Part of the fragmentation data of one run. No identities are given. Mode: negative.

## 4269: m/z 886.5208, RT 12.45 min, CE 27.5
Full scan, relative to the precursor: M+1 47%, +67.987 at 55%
x: [91.9777,303.2335,443.1054,464.3191,555.8291,638.2393,750.5473,752.1114,796.6432,851.9562]
RelativeIntensity: [27.3,100.0,13.2,18.2,12.2,11.6,21.2,11.8,11.3,11.2]

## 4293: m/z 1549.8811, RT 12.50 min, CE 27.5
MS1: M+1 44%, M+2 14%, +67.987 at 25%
x: [158.3222,306.0827,307.0866,328.0642,329.4747,531.1133,563.5568,1174.7970,1480.8833,1481.8917]
RelativeIntensity: [10.3,65.2,9.7,23.2,10.6,10.5,12.1,30.6,22.8,100.0]

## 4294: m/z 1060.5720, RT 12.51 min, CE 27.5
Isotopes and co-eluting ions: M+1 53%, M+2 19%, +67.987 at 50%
x: [91.9724,91.9789,112.9872,156.8946,180.9752,334.3989,543.3250,722.9383]
RelativeIntensity: [19.5,12.5,100.0,4.2,5.5,4.0,4.4,4.4]

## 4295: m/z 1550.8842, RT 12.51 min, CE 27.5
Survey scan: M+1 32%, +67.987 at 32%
x: [306.0834,328.0668,1034.8958,1049.8618,1074.1907,1116.3541,1136.1866,1174.7823,1378.8545,1482.8911]
RelativeIntensity: [61.6,29.8,26.7,27.6,25.8,28.2,29.9,26.6,27.3,100.0]

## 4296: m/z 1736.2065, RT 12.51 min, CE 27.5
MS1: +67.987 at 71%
x: [120.2002,224.8327,243.8360,261.5568,305.2466,321.3250,548.7515,571.8727,933.1838,1101.5924]
RelativeIntensity: [57.4,67.1,69.5,76.0,90.0,94.9,100.0,84.5,88.4,90.9]

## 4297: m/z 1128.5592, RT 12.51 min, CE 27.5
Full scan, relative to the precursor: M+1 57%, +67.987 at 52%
x: [91.9766,112.9872,123.9757,129.9611,180.9739,248.9614,607.5029,705.9434,742.4444,950.5465]
RelativeIntensity: [43.3,100.0,7.0,6.2,18.8,12.4,8.2,8.4,9.4,8.9]

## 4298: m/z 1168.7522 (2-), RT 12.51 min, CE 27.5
x: [161.6555,200.6169,205.1129,210.1045,244.1656,305.2483,454.3218]
RelativeIntensity: [59.8,73.3,62.9,58.1,61.1,100.0,85.2]

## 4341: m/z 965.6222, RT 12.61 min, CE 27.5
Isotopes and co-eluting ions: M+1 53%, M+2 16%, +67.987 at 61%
x: [91.9743,112.9872,200.0013,249.7377,374.2740,620.0620,726.0555,769.6254,857.0087,910.0717]
RelativeIntensity: [37.7,100.0,10.9,9.5,11.1,11.3,10.8,12.5,12.2,13.3]

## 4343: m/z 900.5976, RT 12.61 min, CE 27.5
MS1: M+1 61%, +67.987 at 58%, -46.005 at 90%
x: [91.9736,112.9872,174.8312,186.9901,207.0462,326.1610,446.7743,854.2655]
RelativeIntensity: [32.9,100.0,10.2,10.4,10.0,10.1,12.7,11.9]

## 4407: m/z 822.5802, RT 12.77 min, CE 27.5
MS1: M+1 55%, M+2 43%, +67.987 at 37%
x: [64.9198,85.0821,91.9715,91.9778,168.0440,200.0131,281.2486,283.2643,772.5851]
RelativeIntensity: [3.7,3.8,9.0,15.9,4.1,4.5,100.0,33.6,8.4]

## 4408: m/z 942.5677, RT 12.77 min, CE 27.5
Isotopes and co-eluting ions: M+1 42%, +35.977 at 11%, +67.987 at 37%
x: [91.9755,98.9468,112.9873,215.8405,406.0015,454.3395,545.3594,882.6336]
RelativeIntensity: [36.8,15.8,100.0,15.6,18.4,18.8,20.1,21.6]

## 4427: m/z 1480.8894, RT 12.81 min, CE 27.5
x: [138.8772,165.2148,216.1534,263.1052,306.0814,587.2190]
RelativeIntensity: [82.8,71.2,73.6,72.2,100.0,81.8]

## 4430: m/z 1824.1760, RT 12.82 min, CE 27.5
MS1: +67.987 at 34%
x: [173.1690,200.4911,228.9859,246.1992,265.1555,761.4623,790.5576,1040.0435]
RelativeIntensity: [56.5,62.1,64.6,65.0,66.6,100.0,79.1,92.8]

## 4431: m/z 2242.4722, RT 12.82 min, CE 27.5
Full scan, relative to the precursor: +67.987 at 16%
x: [306.0843,469.2648,552.6317,612.1263,627.5074,862.1937,1100.0548,1121.8396,1454.8853,1455.8783]
RelativeIntensity: [38.5,14.9,13.2,13.8,17.2,17.6,16.3,15.1,100.0,40.1]

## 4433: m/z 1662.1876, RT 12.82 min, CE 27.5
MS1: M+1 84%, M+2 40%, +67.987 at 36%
x: [158.5825,169.5430,195.2337,353.1835,415.9222,482.3129,575.1217,688.7833,854.0446,929.6535]
RelativeIntensity: [62.1,55.2,55.9,69.4,70.0,87.5,99.7,94.9,100.0,89.3]

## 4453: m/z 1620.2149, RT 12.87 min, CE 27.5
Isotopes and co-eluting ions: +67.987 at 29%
x: [168.0440,224.0704,281.2489,283.2646,508.3418,772.5876]
RelativeIntensity: [1.6,1.2,100.0,33.9,6.1,36.6]

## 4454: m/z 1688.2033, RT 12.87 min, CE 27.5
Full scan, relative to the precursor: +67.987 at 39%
x: [281.2492,283.2647,299.7560,374.7481,504.8028,772.5887,813.0790,838.2708,1296.5210,1351.7748]
RelativeIntensity: [100.0,37.0,11.5,12.2,12.0,46.7,14.8,13.5,16.3,17.4]

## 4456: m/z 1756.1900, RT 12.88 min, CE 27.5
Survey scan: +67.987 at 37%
x: [131.2139,133.8678,152.9087,169.3600,281.2468,399.4836,498.6754,579.9979,980.3267]
RelativeIntensity: [50.2,54.0,55.9,59.2,88.4,79.2,91.4,87.2,100.0]

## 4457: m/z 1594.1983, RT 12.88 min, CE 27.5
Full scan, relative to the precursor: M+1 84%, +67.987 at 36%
x: [142.6697,153.6118,243.0295,255.2338,281.2487,283.2644,402.6053,526.3017,746.5686,927.0231]
RelativeIntensity: [10.8,11.1,12.6,40.4,100.0,47.8,14.1,19.7,26.8,18.6]

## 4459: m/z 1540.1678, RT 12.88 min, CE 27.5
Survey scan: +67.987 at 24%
x: [303.2336,304.2339,365.5304,466.3315,492.2425,753.5682,871.6497]
RelativeIntensity: [100.0,24.5,15.6,26.1,13.6,16.4,14.7]

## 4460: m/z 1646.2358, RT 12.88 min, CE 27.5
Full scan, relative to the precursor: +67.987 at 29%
x: [168.0439,281.2488,283.2665,621.8410,760.8892,772.5922,795.6438,796.6429,797.6457,798.6177]
RelativeIntensity: [14.1,100.0,15.3,11.9,11.6,12.0,46.9,82.3,76.8,19.2]

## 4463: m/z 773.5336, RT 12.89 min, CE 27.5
x: [78.9593,91.9762,168.0443,224.0695,281.2487,282.2520,283.2643,284.2677,508.3416,509.3453]
RelativeIntensity: [1.2,2.2,5.3,3.0,100.0,69.8,37.1,24.1,2.2,3.3]

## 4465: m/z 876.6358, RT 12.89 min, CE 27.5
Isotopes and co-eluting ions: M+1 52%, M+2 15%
x: [89.0251,91.9770,244.8071,281.2498,283.2630,285.3310,354.4179,451.4990,725.9028,838.3821]
RelativeIntensity: [100.0,43.5,10.3,19.7,12.5,10.8,13.0,12.0,15.4,11.7]

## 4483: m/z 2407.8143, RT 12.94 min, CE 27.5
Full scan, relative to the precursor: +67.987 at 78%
x: [168.0445,281.2177,281.2490,282.2513,283.2642,508.3421,591.5932,771.4828,772.5865,773.5931]
RelativeIntensity: [3.1,3.7,100.0,5.5,29.3,4.9,3.2,3.8,49.9,9.6]

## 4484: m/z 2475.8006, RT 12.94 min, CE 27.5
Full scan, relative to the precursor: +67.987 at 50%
x: [281.2487,283.2649,507.1810,559.2148,713.6794,772.5894,879.6105,1801.8558,1844.8547,1885.3887]
RelativeIntensity: [100.0,32.9,22.6,25.5,29.4,68.4,23.6,29.4,29.2,30.2]

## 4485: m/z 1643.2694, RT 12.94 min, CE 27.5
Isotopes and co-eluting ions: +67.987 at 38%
x: [157.6261,168.0443,183.0348,195.6461,281.2494,283.2649,772.5955,795.6402,956.7405]
RelativeIntensity: [1.0,7.0,1.1,1.2,10.5,2.6,4.7,100.0,1.9]

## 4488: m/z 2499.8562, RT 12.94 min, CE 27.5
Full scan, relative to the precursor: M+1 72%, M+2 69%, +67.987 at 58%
x: [172.2973,183.2247,281.2505,346.1420,361.3163,754.3267,795.6371,946.8765,1437.7839]
RelativeIntensity: [15.3,22.7,21.3,21.2,27.8,24.1,100.0,23.6,28.5]

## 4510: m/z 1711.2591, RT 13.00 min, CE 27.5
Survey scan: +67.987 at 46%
x: [186.3270,233.4097,277.3528,294.2755,329.5445,372.3204,518.4117,532.7610,795.6400,796.6443]
RelativeIntensity: [13.4,16.5,17.4,22.3,17.8,18.5,19.1,20.5,100.0,85.6]

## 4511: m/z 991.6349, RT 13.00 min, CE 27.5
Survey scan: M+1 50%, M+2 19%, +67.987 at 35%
x: [91.9732,112.9872,182.9939,201.1342,481.4463,482.5078,777.7448,795.6355,848.4183,972.2841]
RelativeIntensity: [32.9,100.0,10.2,10.4,10.7,10.7,10.8,21.9,11.1,11.4]

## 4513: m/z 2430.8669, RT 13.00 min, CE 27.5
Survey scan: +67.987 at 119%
x: [176.1587,225.7382,281.2484,322.1096,325.6486,547.4421,675.2264,772.5723,795.6402,796.6422]
RelativeIntensity: [6.3,7.7,23.1,9.1,8.3,10.3,10.6,12.2,100.0,19.0]

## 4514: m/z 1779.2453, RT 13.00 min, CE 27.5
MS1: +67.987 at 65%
x: [131.4061,133.1033,146.6056,151.9587,284.0587,290.7133,427.9313,726.2499,795.6371,1015.3151]
RelativeIntensity: [31.4,35.3,38.4,33.8,49.2,52.6,50.8,67.2,100.0,67.1]

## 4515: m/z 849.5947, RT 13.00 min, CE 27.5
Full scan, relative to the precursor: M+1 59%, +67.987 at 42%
x: [61.9883,91.9719,91.9780,93.9978,144.0969,208.9011,281.2494,322.9559,348.1319,751.8113]
RelativeIntensity: [100.0,11.9,23.5,7.2,7.7,10.4,9.3,8.3,9.8,8.6]

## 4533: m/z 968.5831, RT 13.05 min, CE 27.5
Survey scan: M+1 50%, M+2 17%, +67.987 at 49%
x: [70.9943,91.9721,91.9780,105.9719,108.9263,112.9872,180.9740,281.2503,397.9619]
RelativeIntensity: [1.3,2.4,4.0,1.6,2.0,100.0,3.4,3.0,2.0]

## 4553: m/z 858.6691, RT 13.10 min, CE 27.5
x: [91.9728,168.0443,279.2329,281.2490,283.2644,307.2644,309.2804,311.2965,335.2971,798.6340]
RelativeIntensity: [7.1,11.0,27.3,38.0,40.0,100.0,19.4,9.7,6.3,13.8]

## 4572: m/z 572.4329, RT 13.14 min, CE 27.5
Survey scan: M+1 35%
x: [55.0792,61.0778,63.0553,63.9608,65.0799,91.9741,100.0503,520.4210,558.4891,572.4329]
RelativeIntensity: [6.2,6.0,6.1,6.0,6.3,26.1,7.7,7.6,9.7,100.0]

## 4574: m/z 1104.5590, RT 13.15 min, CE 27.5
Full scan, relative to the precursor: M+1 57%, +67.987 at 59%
x: [91.9736,111.1484,112.9871,180.9736,248.9605,344.8993,450.5199]
RelativeIntensity: [15.4,3.3,100.0,17.2,10.5,3.8,4.9]

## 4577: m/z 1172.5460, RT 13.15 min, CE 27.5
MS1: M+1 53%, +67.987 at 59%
x: [91.9722,91.9782,112.9871,180.9727,248.9614,309.9468,451.2882,576.5559,822.0347,933.9174]
RelativeIntensity: [13.0,14.7,100.0,13.5,13.1,7.6,7.2,8.6,7.5,7.8]

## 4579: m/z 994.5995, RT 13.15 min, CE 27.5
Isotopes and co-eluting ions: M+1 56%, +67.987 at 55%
x: [81.9511,83.8670,91.9768,106.0128,112.9873,148.8566,161.9988,444.0554]
RelativeIntensity: [8.3,7.9,34.6,10.4,100.0,9.1,10.3,9.3]

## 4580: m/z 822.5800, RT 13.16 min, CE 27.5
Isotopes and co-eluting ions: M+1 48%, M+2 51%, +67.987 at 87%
x: [91.9766,155.9765,281.2490,283.2645,303.2336]
RelativeIntensity: [16.4,8.8,100.0,26.3,9.4]

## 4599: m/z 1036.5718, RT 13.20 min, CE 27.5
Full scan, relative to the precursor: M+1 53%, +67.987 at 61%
x: [84.0209,91.9753,112.9872,180.9742,255.9722,375.3624]
RelativeIntensity: [3.2,27.6,100.0,10.3,3.4,3.6]

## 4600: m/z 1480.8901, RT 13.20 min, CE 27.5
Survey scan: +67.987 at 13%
x: [158.0467,216.1381,223.1493,306.0831,605.6185,1173.7971,1480.8752]
RelativeIntensity: [15.9,15.6,16.7,100.0,18.6,31.5,78.4]

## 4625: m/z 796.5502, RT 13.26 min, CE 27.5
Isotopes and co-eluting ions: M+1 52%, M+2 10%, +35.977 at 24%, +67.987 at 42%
x: [91.9752,114.1427,168.0444,279.2331,461.4514,464.7896,466.3276,538.2212,666.4418,728.5609]
RelativeIntensity: [27.1,5.5,14.1,100.0,4.9,5.5,8.1,5.7,6.5,12.1]

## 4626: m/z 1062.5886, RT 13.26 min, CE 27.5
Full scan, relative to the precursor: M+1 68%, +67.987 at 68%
x: [81.8674,91.9717,91.9778,112.9871,180.9739,328.2897,349.3774,762.4807]
RelativeIntensity: [6.5,14.8,23.8,100.0,12.2,6.9,6.6,7.2]

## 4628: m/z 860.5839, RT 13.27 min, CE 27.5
x: [69.9820,91.9741,283.2662,284.2692,285.2686,307.2649,308.2680,309.2705,327.2333,800.6099]
RelativeIntensity: [5.3,26.3,39.6,43.3,12.8,97.4,100.0,42.0,24.0,8.6]

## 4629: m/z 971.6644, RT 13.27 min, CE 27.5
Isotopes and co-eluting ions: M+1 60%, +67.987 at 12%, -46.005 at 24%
x: [85.0299,90.0296,91.9723,91.9783,113.0261,164.8713,169.9867,815.6520]
RelativeIntensity: [34.4,25.2,74.2,58.4,100.0,28.0,27.8,31.3]

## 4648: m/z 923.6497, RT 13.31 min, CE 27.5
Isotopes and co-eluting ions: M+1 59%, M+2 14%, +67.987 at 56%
x: [91.9735,112.9871,119.8624,154.0662,172.0399,419.3899,555.2748,795.6379]
RelativeIntensity: [39.5,100.0,9.6,10.8,11.2,12.1,11.6,24.7]

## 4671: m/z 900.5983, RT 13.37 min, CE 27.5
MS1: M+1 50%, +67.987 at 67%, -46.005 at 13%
x: [91.9779,99.7848,100.3725,112.9872,126.0676,130.4041,194.5209,268.3471]
RelativeIntensity: [10.6,3.3,3.5,100.0,3.3,3.8,3.8,3.5]

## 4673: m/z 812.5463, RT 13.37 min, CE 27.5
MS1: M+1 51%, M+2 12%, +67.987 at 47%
x: [56.8651,60.2593,91.9759,99.6662,102.3381,146.5848,162.2179,184.6933,281.2487,283.2649]
RelativeIntensity: [3.8,3.8,24.0,4.9,3.9,4.5,5.5,4.8,100.0,29.2]

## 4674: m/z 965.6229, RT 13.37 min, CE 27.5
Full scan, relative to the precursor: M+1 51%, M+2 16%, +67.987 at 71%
x: [91.9722,91.9786,100.9897,112.9871,457.7031,468.2366,769.6169]
RelativeIntensity: [19.3,25.9,8.4,100.0,10.5,9.9,14.1]

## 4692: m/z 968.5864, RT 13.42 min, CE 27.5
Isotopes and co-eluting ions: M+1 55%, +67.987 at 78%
x: [91.9739,112.9872,180.9749,184.0228,301.0955,497.6546,611.7057]
RelativeIntensity: [27.8,100.0,6.3,6.9,6.4,6.8,7.9]

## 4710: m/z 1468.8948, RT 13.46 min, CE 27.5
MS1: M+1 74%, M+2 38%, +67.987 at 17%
x: [109.0310,127.1155,252.0716,306.0835,600.0446,864.7594,1161.8134,1468.8785]
RelativeIntensity: [26.1,24.4,25.0,83.4,23.0,26.3,37.4,100.0]

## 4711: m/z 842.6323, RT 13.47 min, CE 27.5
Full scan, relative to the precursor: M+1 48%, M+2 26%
x: [91.9733,272.8504,305.2485,440.1530,734.1151,760.4160]
RelativeIntensity: [67.9,23.6,100.0,23.0,24.0,28.3]

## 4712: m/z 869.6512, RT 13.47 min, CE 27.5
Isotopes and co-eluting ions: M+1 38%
x: [61.9883,91.9728,91.9790,199.8338,203.1985,209.2486,359.2994,360.3005,639.3185,856.5250]
RelativeIntensity: [100.0,50.7,29.9,16.5,17.1,18.8,37.4,27.6,16.7,17.0]

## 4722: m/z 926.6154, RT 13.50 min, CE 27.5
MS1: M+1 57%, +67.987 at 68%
x: [69.9942,91.9739,101.8797,112.9872,346.7369,533.0359,539.5016]
RelativeIntensity: [8.1,39.1,9.2,100.0,10.1,10.1,11.1]

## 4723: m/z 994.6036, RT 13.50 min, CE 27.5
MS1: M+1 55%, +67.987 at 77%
x: [89.9354,91.9768,112.9871,119.0877,123.0263,314.6661,413.3225,468.1584]
RelativeIntensity: [6.8,38.4,100.0,8.2,8.2,8.8,8.6,7.6]

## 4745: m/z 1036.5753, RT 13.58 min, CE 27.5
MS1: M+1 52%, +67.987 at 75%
x: [91.9779,110.1453,112.9874,516.8809,711.6238,895.9161,984.7274]
RelativeIntensity: [28.6,10.4,100.0,11.2,11.5,11.4,11.6]

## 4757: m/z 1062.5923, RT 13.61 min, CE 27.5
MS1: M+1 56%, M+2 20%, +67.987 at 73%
x: [91.9765,112.9872,151.9839,202.1324,485.9635,515.1617,797.3538,821.5166,952.1260]
RelativeIntensity: [21.7,100.0,5.0,6.8,5.8,6.6,6.8,6.2,6.4]

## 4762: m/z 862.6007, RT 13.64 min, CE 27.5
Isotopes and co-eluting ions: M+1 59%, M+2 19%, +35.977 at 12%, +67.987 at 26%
x: [90.0521,91.9770,108.9206,122.0848,283.2424,283.7124,303.2331,327.2332,365.9715,550.4554]
RelativeIntensity: [22.4,72.1,28.6,21.8,58.8,26.1,78.0,100.0,25.9,26.0]

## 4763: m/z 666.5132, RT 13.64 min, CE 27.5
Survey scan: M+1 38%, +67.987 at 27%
x: [78.9595,91.9731,152.9969,241.2175,288.2934,377.2066,427.8965,520.6953,552.9917,557.5986]
RelativeIntensity: [14.5,45.1,39.9,100.0,22.4,15.4,11.1,10.7,10.4,12.2]

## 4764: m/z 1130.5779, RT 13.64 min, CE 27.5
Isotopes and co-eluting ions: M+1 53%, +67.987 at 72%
x: [91.9738,112.9871,180.9735,248.9597,467.8226,705.0555,931.4549]
RelativeIntensity: [27.1,100.0,17.4,12.2,8.5,9.0,11.3]

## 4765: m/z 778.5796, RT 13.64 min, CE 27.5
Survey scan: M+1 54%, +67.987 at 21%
x: [59.0237,91.9735,105.8757,117.0890,231.2119,285.2606,328.3036,329.2496,395.9282,466.3321]
RelativeIntensity: [8.2,34.1,11.1,10.1,13.2,22.6,12.5,100.0,14.9,22.7]

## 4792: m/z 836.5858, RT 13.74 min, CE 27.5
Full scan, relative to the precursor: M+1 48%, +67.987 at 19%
x: [91.9740,91.9794,197.1442,259.2432,291.9115,303.2332,338.7021,550.3555]
RelativeIntensity: [16.8,7.0,4.5,8.0,3.9,100.0,5.9,8.7]

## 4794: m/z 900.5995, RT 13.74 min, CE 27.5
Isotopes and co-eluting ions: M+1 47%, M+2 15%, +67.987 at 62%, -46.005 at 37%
x: [91.9754,112.9873,469.9381,515.0388]
RelativeIntensity: [64.0,100.0,14.7,15.5]

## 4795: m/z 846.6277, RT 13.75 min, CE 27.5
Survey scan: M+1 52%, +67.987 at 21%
x: [91.9758,281.2492,283.2662,297.2808,329.2496,629.9460,786.6335]
RelativeIntensity: [51.9,100.0,13.3,50.8,49.3,15.7,16.0]

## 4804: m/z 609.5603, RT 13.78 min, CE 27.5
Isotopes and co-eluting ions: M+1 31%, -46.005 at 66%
x: [55.6044,72.8147,76.4820,79.6304,91.9770,114.8333,143.0327,160.5780,251.3927,307.8892]
RelativeIntensity: [70.5,71.1,79.4,79.1,100.0,84.0,88.4,79.4,74.1,94.4]

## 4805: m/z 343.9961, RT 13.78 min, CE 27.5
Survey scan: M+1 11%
x: [91.9777,206.0599,208.1182,218.9658,256.0176,265.2556,288.0663,300.0060,343.9950]
RelativeIntensity: [100.0,30.3,34.9,33.8,46.9,34.2,31.9,90.5,48.8]

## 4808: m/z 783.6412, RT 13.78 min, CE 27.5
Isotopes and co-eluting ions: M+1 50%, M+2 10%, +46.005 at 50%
x: [78.9595,91.9760,168.0444,592.0710,612.0299,783.6417]
RelativeIntensity: [26.1,50.5,97.6,12.8,12.3,100.0]

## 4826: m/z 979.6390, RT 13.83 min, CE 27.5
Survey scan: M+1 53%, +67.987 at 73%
x: [91.9756,112.9871,783.6392,806.9512,954.0193]
RelativeIntensity: [37.1,100.0,13.5,10.1,9.0]

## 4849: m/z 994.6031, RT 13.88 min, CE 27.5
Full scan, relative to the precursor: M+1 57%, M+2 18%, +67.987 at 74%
x: [91.9772,108.9112,112.9871,159.9234,323.3822,357.7704]
RelativeIntensity: [86.3,10.6,100.0,12.2,13.9,12.6]

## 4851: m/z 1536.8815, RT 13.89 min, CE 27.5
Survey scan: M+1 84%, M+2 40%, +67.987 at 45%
x: [170.3610,306.0830,328.0646,1075.2256,1161.7959,1468.8898]
RelativeIntensity: [8.1,58.4,45.1,8.3,26.8,100.0]

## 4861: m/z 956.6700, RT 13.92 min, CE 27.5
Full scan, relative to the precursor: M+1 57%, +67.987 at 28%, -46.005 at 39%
x: [77.0001,91.9766,112.9872,117.8981,187.8902,191.8181,466.0705,562.5663]
RelativeIntensity: [23.3,100.0,75.0,21.2,24.0,21.0,24.8,26.8]

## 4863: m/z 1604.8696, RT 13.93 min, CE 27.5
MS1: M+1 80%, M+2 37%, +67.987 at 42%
x: [136.1210,136.3327,306.0850,328.0656,371.6874,474.3917,630.2458,1468.8806]
RelativeIntensity: [16.3,19.7,64.7,29.4,25.5,31.7,32.5,100.0]

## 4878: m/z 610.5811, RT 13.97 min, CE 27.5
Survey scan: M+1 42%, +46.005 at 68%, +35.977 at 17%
x: [87.0918,91.9751,179.1871,267.2333,311.2959,354.3383,366.3375,432.7996,610.5748]
RelativeIntensity: [23.4,98.6,29.6,76.1,43.8,100.0,79.0,27.4,46.3]

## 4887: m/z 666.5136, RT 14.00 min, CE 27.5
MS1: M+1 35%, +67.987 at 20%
x: [78.9598,91.9765,152.9973,201.2554,241.2178,288.2935,360.2411,377.2113,395.2207]
RelativeIntensity: [19.0,35.6,42.6,7.8,100.0,30.8,8.3,15.7,12.2]

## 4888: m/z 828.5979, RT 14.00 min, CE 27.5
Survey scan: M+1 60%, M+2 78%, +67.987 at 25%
x: [91.9715,91.9778,205.7675,279.2345,283.2435,311.9097,327.2336,404.4757,518.3608,540.2483]
RelativeIntensity: [38.3,85.1,27.9,31.5,99.5,30.2,100.0,32.6,42.7,31.2]

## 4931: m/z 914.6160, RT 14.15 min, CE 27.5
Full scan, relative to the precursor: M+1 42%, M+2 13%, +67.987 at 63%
x: [91.9749,112.9870,118.1049,331.2672,737.2441]
RelativeIntensity: [77.6,100.0,15.1,29.2,18.0]

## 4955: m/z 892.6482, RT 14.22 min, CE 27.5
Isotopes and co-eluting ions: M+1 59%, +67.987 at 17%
x: [66.0803,91.9727,91.9790,283.2440,303.2326,327.2338,522.3970,805.7225,832.6226]
RelativeIntensity: [12.2,50.1,33.9,54.1,56.2,100.0,19.1,21.8,28.2]

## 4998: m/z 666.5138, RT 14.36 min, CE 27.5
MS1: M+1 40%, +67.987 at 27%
x: [78.9595,91.9720,91.9774,152.9971,170.8662,241.2180,288.2921,377.2102,395.2192,486.7064]
RelativeIntensity: [16.4,15.4,17.3,50.6,7.0,100.0,39.1,19.3,10.9,7.7]

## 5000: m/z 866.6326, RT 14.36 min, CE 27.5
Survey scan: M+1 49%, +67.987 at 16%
x: [91.9722,91.9781,97.8965,131.9997,197.7944,259.2440,303.2336,427.7731,509.9444,520.3781]
RelativeIntensity: [14.9,15.3,6.9,7.7,8.7,10.3,100.0,7.6,8.6,15.8]

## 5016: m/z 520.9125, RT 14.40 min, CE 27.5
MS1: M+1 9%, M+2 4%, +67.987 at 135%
x: [50.7034,54.0524,91.9768,97.8368,110.4745,112.9870,183.4538]
RelativeIntensity: [37.0,37.0,100.0,52.5,54.3,55.5,52.6]

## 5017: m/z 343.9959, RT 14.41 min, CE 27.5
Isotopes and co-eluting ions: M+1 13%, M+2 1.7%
x: [91.9765,110.0445,232.8465,256.0165,259.8519,300.0055,343.9961]
RelativeIntensity: [39.6,22.1,24.5,37.2,23.1,100.0,56.6]

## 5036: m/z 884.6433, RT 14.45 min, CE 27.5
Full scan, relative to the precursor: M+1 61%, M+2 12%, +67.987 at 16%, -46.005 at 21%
x: [91.9774,167.9254,237.0192,283.2646,305.2496,311.2957,333.2802,350.9177,474.8026,779.1656]
RelativeIntensity: [38.8,22.9,20.8,32.7,100.0,40.9,83.6,21.9,21.1,21.9]

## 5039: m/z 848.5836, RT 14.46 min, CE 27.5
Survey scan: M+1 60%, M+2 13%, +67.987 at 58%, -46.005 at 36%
x: [90.9366,91.9770,218.8436,301.9116,331.2650,377.0801,382.2491,490.2925,780.5945,781.5402]
RelativeIntensity: [5.9,24.5,6.5,6.2,100.0,5.5,5.9,6.1,7.5,8.5]

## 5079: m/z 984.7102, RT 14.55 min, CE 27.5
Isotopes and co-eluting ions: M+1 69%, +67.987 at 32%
x: [91.9737,91.9798,125.1459,229.1162,283.2645,303.2331,331.2663,360.9805,463.7034,496.7062]
RelativeIntensity: [25.2,11.8,7.3,8.1,51.3,100.0,7.3,7.0,9.5,7.0]

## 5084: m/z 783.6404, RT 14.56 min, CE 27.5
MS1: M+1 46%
x: [78.9593,91.9731,168.0442,326.0444,344.2452,460.3783,708.8759,746.7923,783.6378]
RelativeIntensity: [24.2,33.6,100.0,13.5,16.0,14.3,14.5,14.6,95.1]

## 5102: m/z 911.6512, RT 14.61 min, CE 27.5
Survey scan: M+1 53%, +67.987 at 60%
x: [88.0579,91.9754,112.9871,248.7773,425.4150,494.5695,537.7432,629.3090,783.6371,800.0760]
RelativeIntensity: [8.1,42.9,100.0,10.9,10.3,9.2,9.5,8.6,19.3,10.6]

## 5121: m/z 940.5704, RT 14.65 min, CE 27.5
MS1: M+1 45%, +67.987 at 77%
x: [91.9753,112.9871,203.0084,283.2430,303.2325,327.2338,330.7117,437.9601,522.5967,804.5887]
RelativeIntensity: [92.7,32.9,24.2,36.3,47.5,100.0,21.3,21.0,26.4,42.5]

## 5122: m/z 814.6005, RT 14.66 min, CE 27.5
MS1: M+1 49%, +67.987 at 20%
x: [89.0253,91.9723,91.9782,279.2332,454.7858,551.0419,606.5861,629.4359,702.7708,760.6137]
RelativeIntensity: [10.1,10.1,11.5,100.0,6.1,5.9,8.3,6.1,5.6,5.3]

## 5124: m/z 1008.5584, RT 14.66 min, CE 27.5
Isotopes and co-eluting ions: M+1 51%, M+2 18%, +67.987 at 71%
x: [91.9728,91.9790,112.9869,161.9749,283.2425,327.2336,380.7497,420.8843,785.7000,804.5933]
RelativeIntensity: [100.0,43.4,37.4,26.3,37.1,62.1,27.3,27.3,29.4,47.9]

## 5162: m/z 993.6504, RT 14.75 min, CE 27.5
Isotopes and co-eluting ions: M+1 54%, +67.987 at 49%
x: [91.9750,112.9872,168.0445,180.9740,400.8529,797.6562]
RelativeIntensity: [6.2,100.0,3.1,3.5,1.1,16.0]

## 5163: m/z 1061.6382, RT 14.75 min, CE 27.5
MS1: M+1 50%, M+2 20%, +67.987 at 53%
x: [91.9754,112.9873,180.9741,234.8923,286.8038,289.8224,333.1088,614.0027,659.5942,797.6614]
RelativeIntensity: [9.0,100.0,6.3,1.7,1.8,1.8,2.0,2.0,2.4,3.8]

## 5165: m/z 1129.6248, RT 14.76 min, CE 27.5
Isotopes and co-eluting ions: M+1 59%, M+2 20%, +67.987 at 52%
x: [91.9753,112.9872,124.9075,180.9740,222.9125,248.9612,258.2486,814.0910]
RelativeIntensity: [22.3,100.0,4.1,14.3,4.8,9.7,4.9,4.6]

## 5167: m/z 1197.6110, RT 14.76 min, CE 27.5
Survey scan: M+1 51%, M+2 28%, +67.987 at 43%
x: [91.9736,112.9870,119.9636,180.9741,248.9606,268.1092,337.2244,594.9308,712.5023]
RelativeIntensity: [49.9,100.0,10.4,28.2,26.8,12.2,13.9,12.5,12.2]

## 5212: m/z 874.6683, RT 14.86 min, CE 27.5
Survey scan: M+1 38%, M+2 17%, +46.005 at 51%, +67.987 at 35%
x: [61.9883,91.9754,168.0440,531.7166,768.5232,797.6554,800.6603]
RelativeIntensity: [100.0,26.8,6.5,6.7,7.9,12.3,7.6]

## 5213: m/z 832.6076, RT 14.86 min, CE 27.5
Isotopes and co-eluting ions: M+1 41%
x: [84.8860,88.0086,91.9725,91.9783,211.0268,281.2485,283.2637,317.9724,753.3387]
RelativeIntensity: [10.9,10.7,26.5,22.5,10.4,100.0,30.7,13.5,13.4]

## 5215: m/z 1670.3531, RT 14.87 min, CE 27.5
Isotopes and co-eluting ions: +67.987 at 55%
x: [168.0441,216.9744,545.5503,797.6555,798.5052,798.6584,858.6838]
RelativeIntensity: [13.4,1.1,1.2,100.0,1.3,77.3,1.3]

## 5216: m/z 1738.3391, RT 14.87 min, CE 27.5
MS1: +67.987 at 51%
x: [168.0436,181.5214,260.5686,767.3251,797.6539,798.6604,892.2887,919.6273,1040.5464,1128.4178]
RelativeIntensity: [11.4,4.2,4.5,6.5,100.0,55.4,6.1,7.3,6.7,6.1]

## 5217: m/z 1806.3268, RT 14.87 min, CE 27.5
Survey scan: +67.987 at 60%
x: [144.7689,151.5606,168.0444,184.7355,206.2424,235.9957,548.4979,797.6523,798.6586,983.9089]
RelativeIntensity: [6.5,7.0,10.8,6.8,7.2,8.8,10.8,100.0,55.7,12.0]

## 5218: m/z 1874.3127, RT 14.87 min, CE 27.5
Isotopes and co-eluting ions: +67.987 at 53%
x: [180.9749,268.6891,377.4790,379.2361,490.3856,797.6552,798.6619,1046.0498,1431.8790,1559.2184]
RelativeIntensity: [22.0,13.5,17.6,14.8,17.5,100.0,20.6,20.2,20.8,22.7]

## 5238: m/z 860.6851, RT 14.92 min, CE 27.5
x: [78.9594,91.9760,168.0442,169.0476,281.2487,283.2645,309.2802,798.6617,799.6677,800.6652]
RelativeIntensity: [7.3,5.6,20.7,6.0,5.3,33.0,100.0,4.2,8.3,55.3]

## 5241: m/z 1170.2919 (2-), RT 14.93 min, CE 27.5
x: [182.9737,305.7516,390.2848]
RelativeIntensity: [74.6,100.0,94.2]

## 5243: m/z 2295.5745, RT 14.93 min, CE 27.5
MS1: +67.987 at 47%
x: [162.9779,189.3453,198.4550,306.0823,369.6837,426.7170,972.7404,1482.8966,1483.9147]
RelativeIntensity: [12.6,13.6,14.6,30.5,16.6,18.0,23.4,100.0,33.7]

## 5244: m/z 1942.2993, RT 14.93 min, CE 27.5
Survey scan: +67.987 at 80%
x: [173.2255,180.9748,193.1365,248.9627,260.1903,339.2458,585.7471,797.6464]
RelativeIntensity: [38.0,68.2,38.3,73.4,41.3,47.3,67.5,100.0]

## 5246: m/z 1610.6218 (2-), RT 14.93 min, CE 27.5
x: [273.5926,306.0820,490.9891,797.6578,1002.3104,1209.5669,1435.8602,1482.8973,1483.9125,2103.5574]
RelativeIntensity: [25.4,25.5,28.1,74.7,34.5,33.3,42.4,100.0,90.5,35.7]

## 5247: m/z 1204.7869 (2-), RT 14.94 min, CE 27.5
x: [197.0023,226.2749,289.6508,366.8332,542.9175,768.1863,1000.0743,1475.2178,1658.3456,1833.7043]
RelativeIntensity: [58.5,68.6,69.8,71.5,72.7,76.0,93.5,89.7,100.0,94.3]

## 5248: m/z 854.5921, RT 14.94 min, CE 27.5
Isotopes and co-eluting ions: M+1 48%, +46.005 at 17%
x: [69.0103,91.9759,283.2647,283.7733,303.2350,331.6718]
RelativeIntensity: [45.4,100.0,71.3,59.7,89.1,51.4]

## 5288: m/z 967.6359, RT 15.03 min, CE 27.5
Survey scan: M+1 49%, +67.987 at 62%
x: [91.9719,91.9772,112.9872,168.0445,169.8870,180.9748,378.3698,436.7036,471.2861,771.6385]
RelativeIntensity: [3.3,7.1,100.0,2.7,2.2,4.0,2.2,2.3,2.7,16.8]

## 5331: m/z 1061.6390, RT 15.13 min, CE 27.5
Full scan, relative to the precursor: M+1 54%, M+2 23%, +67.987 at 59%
x: [91.9720,91.9785,112.9870,180.9744,183.1435,797.6614,868.3937]
RelativeIntensity: [21.0,23.9,100.0,7.7,6.7,8.2,8.5]

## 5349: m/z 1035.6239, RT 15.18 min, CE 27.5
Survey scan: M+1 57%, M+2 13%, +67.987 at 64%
x: [91.9731,91.9790,112.9871,180.9748,299.7611,359.3403]
RelativeIntensity: [8.4,6.6,100.0,5.0,4.3,4.0]

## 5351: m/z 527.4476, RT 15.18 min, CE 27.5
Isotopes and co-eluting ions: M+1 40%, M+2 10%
x: [91.9771,270.9933,527.4474]
RelativeIntensity: [3.7,0.7,100.0]

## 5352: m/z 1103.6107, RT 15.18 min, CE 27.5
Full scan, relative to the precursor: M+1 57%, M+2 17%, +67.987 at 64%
x: [91.9731,112.9872,121.9738,180.9740,221.1550,222.1577,236.1062,237.1093,248.9610,293.1767]
RelativeIntensity: [18.7,100.0,5.9,12.7,35.6,8.1,49.0,7.8,12.5,23.2]

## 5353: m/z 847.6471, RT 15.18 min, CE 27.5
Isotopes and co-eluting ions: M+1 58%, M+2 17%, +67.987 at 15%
x: [72.8866,74.0960,88.8810,91.9754,221.7404,304.9834,384.4516,797.6568]
RelativeIntensity: [22.5,20.8,20.7,100.0,26.0,23.8,26.9,27.6]

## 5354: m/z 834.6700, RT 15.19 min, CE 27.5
x: [91.9733,168.0448,255.2338,283.2324,283.2644,311.2961,474.9959,508.3396,578.3088,774.6517]
RelativeIntensity: [6.3,10.0,3.0,2.6,100.0,2.6,2.0,4.2,2.4,19.8]

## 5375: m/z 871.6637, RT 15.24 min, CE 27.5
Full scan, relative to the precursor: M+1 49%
x: [61.9883,91.9718,91.9780,94.9304,115.8576,141.0675,352.7996,549.6454,811.6447]
RelativeIntensity: [100.0,5.2,7.0,2.1,2.2,2.2,2.8,2.5,2.7]

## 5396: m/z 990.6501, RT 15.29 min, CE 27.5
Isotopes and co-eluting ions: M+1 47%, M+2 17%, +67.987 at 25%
x: [91.9745,112.9873,117.0098,878.7905,933.3447]
RelativeIntensity: [85.4,100.0,15.3,19.2,17.9]

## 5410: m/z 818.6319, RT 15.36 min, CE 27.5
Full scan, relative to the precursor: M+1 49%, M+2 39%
x: [67.0765,91.9739,151.8960,207.9293,614.3904]
RelativeIntensity: [22.9,100.0,27.2,26.3,27.1]

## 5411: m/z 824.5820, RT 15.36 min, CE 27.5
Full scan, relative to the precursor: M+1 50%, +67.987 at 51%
x: [89.0254,91.9744,182.8735,279.2332,494.3595,628.1205,651.4037,756.5914]
RelativeIntensity: [4.8,14.4,4.1,100.0,7.3,4.2,3.9,8.7]

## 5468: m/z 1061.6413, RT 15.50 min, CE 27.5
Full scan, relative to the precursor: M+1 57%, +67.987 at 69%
x: [80.9082,91.9745,112.9872,146.1245,177.9713,180.9742,408.3996,711.6255,973.3245,1053.9530]
RelativeIntensity: [5.2,29.9,100.0,4.6,4.7,6.6,4.8,6.4,6.7,6.2]

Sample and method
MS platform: Thermo Q Exactive Orbitrap
Study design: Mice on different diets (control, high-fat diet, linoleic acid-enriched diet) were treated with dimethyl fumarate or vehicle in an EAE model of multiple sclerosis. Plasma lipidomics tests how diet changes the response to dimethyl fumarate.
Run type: pooled QC
Sample: chromatography: Reversed phase; Thermo Acclaim C30 (150 x 2.1mm,3um); material: Blood (plasma)
Data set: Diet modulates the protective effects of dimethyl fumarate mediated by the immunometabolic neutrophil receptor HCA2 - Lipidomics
